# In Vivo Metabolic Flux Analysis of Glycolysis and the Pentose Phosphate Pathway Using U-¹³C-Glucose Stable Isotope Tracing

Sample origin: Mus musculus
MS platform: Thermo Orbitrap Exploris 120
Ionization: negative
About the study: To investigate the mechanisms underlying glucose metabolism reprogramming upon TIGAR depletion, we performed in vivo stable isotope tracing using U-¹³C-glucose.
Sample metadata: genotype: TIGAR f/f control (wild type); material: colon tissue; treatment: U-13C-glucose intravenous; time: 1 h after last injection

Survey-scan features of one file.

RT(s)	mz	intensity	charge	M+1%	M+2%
259	128.035	7.9e5	-	-	-
259	256.940	7.7e5	-	-	-
259	739.104	3.0e5	1	52	-
259	482.167	1.9e5	-	-	-
259	761.085	1.8e5	-	-	-
259	198.061	1.7e5	-	-	-
259	101.024	1.2e6	-	-	-
259	85.029	1.1e6	1	6	-
259	181.045	9.1e5	-	-	-
259	195.051	8.3e5	-	-	-
259	641.071	4.3e5	-	-	-
259	109.041	4.1e5	-	-	-
259	807.023	3.5e5	-	-	-
259	83.014	3.2e5	-	-	-
259	178.032	2.6e5	-	-	-
259	152.996	2.4e5	-	-	-
259	413.094	2.1e5	-	-	-
259	855.059	1.7e5	-	-	-
259	147.069	1.3e6	-	-	-
259	343.076	1.1e6	1	33	18
259	72.993	7.8e5	-	-	-
259	443.057	7.6e5	-	-	-
259	73.029	6.7e5	-	-	-
259	191.020	5.4e5	-	-	-
259	791.049	5.4e5	1	23	-
259	128.055	4.5e5	-	-	-
259	174.017	4.2e5	-	-	-
259	131.035	3.2e5	-	-	-
259	319.048	2.9e5	-	-	-
259	709.141	2.2e5	1	67	38
259	557.064	1.9e5	1	42	-
259	197.058	1.9e5	-	-	-
259	421.075	1.7e5	-	-	-
259	317.126	1.7e5	-	-	-
259	657.045	1.7e5	-	-	-
259	329.087	1.6e5	-	-	-
260	571.053	1.6e6	1	24	-
260	203.087	1.2e6	-	-	-
260	389.013	9.0e5	1	13	-
260	127.004	7.5e5	1	11	-
260	201.071	7.2e5	1	16	16
260	587.027	6.9e5	1	32	-
260	769.067	5.7e5	1	29	-
260	358.046	5.7e5	1	26	58
260	541.090	5.6e5	1	54	20
260	395.021	5.1e5	-	-	-
260	785.041	3.9e5	1	37	-
260	351.057	3.4e5	-	-	-
260	755.078	2.8e5	1	43	-
260	119.017	2.5e5	-	-	-
260	839.085	2.2e5	-	-	-
260	410.995	2.1e5	-	-	-
260	130.087	1.9e5	-	-	-
260	458.016	1.7e5	-	-	-
260	253.002	1.6e5	-	-	-
260	511.127	1.6e5	-	-	-
260	129.019	7.3e5	-	-	-
260	148.072	5.5e5	-	-	-
260	72.017	3.1e5	-	-	-
260	372.031	2.3e5	-	-	-
260	563.072	2.2e5	-	-	-
260	579.046	1.6e5	-	-	-
260	593.034	1.8e5	-	-	-
260	533.109	2.1e5	1	47	-
261	112.052	8.9e5	-	-	-
261	260.002	4.2e5	-	-	-
261	226.996	5.0e5	-	-	-
261	395.116	1.7e5	-	-	-
261	142.999	1.5e6	1	6	-
261	173.009	1.0e6	-	-	-
261	314.116	8.0e5	-	-	-
261	249.047	2.1e5	1	19	18
262	315.120	5.6e5	-	-	-
262	290.945	3.3e5	-	-	-
262	203.020	3.0e5	-	-	-
262	257.078	2.6e5	-	-	-
262	309.068	1.6e5	1	30	-
262	227.065	8.6e5	1	22	13
262	167.044	2.5e5	1	21	-
262	208.986	1.7e5	-	-	-
262	230.039	1.5e6	1	23	14
262	116.929	1.0e6	-	-	-
262	316.123	3.2e5	-	-	-
262	194.906	3.1e5	-	-	-
262	146.966	2.1e5	-	-	-
262	275.041	2.1e5	-	-	-
262	220.007	1.8e5	-	-	-
263	134.895	3.1e5	-	-	-
263	305.023	1.8e5	-	-	-
263	361.091	9.7e5	1	19	33
263	142.999	8.7e5	-	-	-
263	388.110	5.7e5	1	18	7
263	806.132	1.6e5	-	-	-
263	474.193	4.3e5	1	45	26
263	154.947	2.6e5	-	-	-
263	223.020	2.3e5	-	-	-
263	303.081	2.3e5	1	33	19
263	234.999	1.7e5	-	-	-
263	147.069	1.2e6	-	-	-
263	89.024	1.1e6	-	-	-
263	74.025	4.4e5	-	-	-
263	129.058	2.6e5	-	-	-
263	328.124	2.1e5	-	-	-
263	414.128	2.0e5	1	16	-
263	480.123	1.8e5	-	-	-
264	163.061	2.0e5	-	-	-
264	175.072	2.0e5	-	-	-
264	402.165	1.3e6	1	28	15
264	784.150	7.5e5	1	29	9
264	277.140	6.0e5	1	13	-
264	147.030	3.6e5	-	-	-
264	737.226	3.1e5	-	-	-
264	154.062	2.8e5	-	-	-
264	777.226	1.8e5	2	75	-
264	168.043	5.8e5	-	-	-
264	198.061	3.8e5	-	-	-
264	199.064	1.8e5	-	-	-
264	131.046	4.2e5	-	-	-
264	163.025	3.6e5	-	-	-
264	197.058	3.3e5	-	-	-
264	520.123	1.6e5	2	75	-
265	115.004	1.2e6	-	-	-
265	292.072	3.2e5	-	-	-
265	321.083	2.8e5	-	-	-
265	168.078	1.9e5	-	-	-
265	131.046	1.4e6	-	-	-
265	146.065	1.3e6	-	-	-
265	202.079	1.1e6	1	17	-
265	78.959	7.4e5	-	-	-
265	1027.403	3.6e5	1	56	-
265	75.009	1.1e6	-	-	-
265	133.014	1.1e6	1	8	-
265	152.996	7.4e5	-	-	-
265	832.301	5.5e5	1	38	15
265	299.102	4.6e5	-	-	-
265	196.054	4.6e5	-	-	-
265	118.051	4.5e5	-	-	-
265	243.077	3.9e5	-	-	-
265	257.043	3.7e5	-	-	-
265	78.958	2.5e5	-	-	-
265	771.304	2.0e5	1	25	-
265	499.183	1.8e5	-	-	-
265	905.776	1.6e5	-	-	-
266	165.040	1.1e6	-	-	-
266	319.091	9.4e5	1	9	-
266	912.325	9.3e5	1	35	-
266	191.020	9.0e5	-	-	-
266	655.223	8.6e5	1	28	7
266	398.120	8.5e5	-	-	-
266	103.004	7.5e5	1	6	-
266	129.019	7.4e5	-	-	-
266	203.087	6.6e5	-	-	-
266	428.109	6.0e5	-	-	-
266	74.025	5.4e5	-	-	-
266	281.249	3.8e5	-	-	-
266	104.035	2.7e5	-	-	-
266	806.278	2.5e5	-	-	-
266	147.030	6.0e5	-	-	-
266	154.062	5.2e5	1	10	-
266	88.040	3.3e5	-	-	-
266	671.197	3.2e5	1	22	-
266	928.299	2.0e5	1	35	-
266	111.009	2.0e5	-	-	-
266	113.036	1.5e6	1	9	-
266	171.006	7.9e5	-	-	-
266	770.301	5.9e5	-	-	-
266	852.304	4.2e5	1	33	-
266	115.004	7.3e5	-	-	-
266	245.114	2.0e5	-	-	-
266	102.056	1.7e5	-	-	-
267	74.025	1.5e6	-	-	-
267	388.149	8.9e5	1	16	-
267	114.020	8.3e5	1	6	-
267	112.052	7.2e5	-	-	-
267	305.135	4.9e5	1	15	-
267	147.069	3.3e5	-	-	-
267	134.047	2.6e5	-	-	-
267	299.097	6.2e5	1	26	20
267	95.025	2.7e5	-	-	-
267	595.201	2.3e5	1	28	-
267	197.022	2.0e5	-	-	-
267	272.086	8.4e5	1	29	14
267	361.138	8.0e5	1	17	-
267	189.013	5.7e5	-	-	-
267	253.009	1.8e5	-	-	-
267	234.999	1.7e5	-	-	-
267	259.013	9.6e5	-	-	-
267	285.082	8.2e5	1	13	-
267	187.109	4.8e5	-	-	-
267	262.054	2.2e5	1	16	-
268	230.115	6.5e5	1	9	-
268	191.067	2.4e5	-	-	-
268	213.049	2.3e5	-	-	-
268	134.895	5.0e5	-	-	-
268	231.060	1.6e6	1	15	-
269	189.013	1.1e6	1	8	-
269	216.024	6.3e5	1	6	-
269	446.152	2.0e5	1	26	-
269	307.067	6.8e5	1	13	-
269	191.020	6.0e5	-	-	-
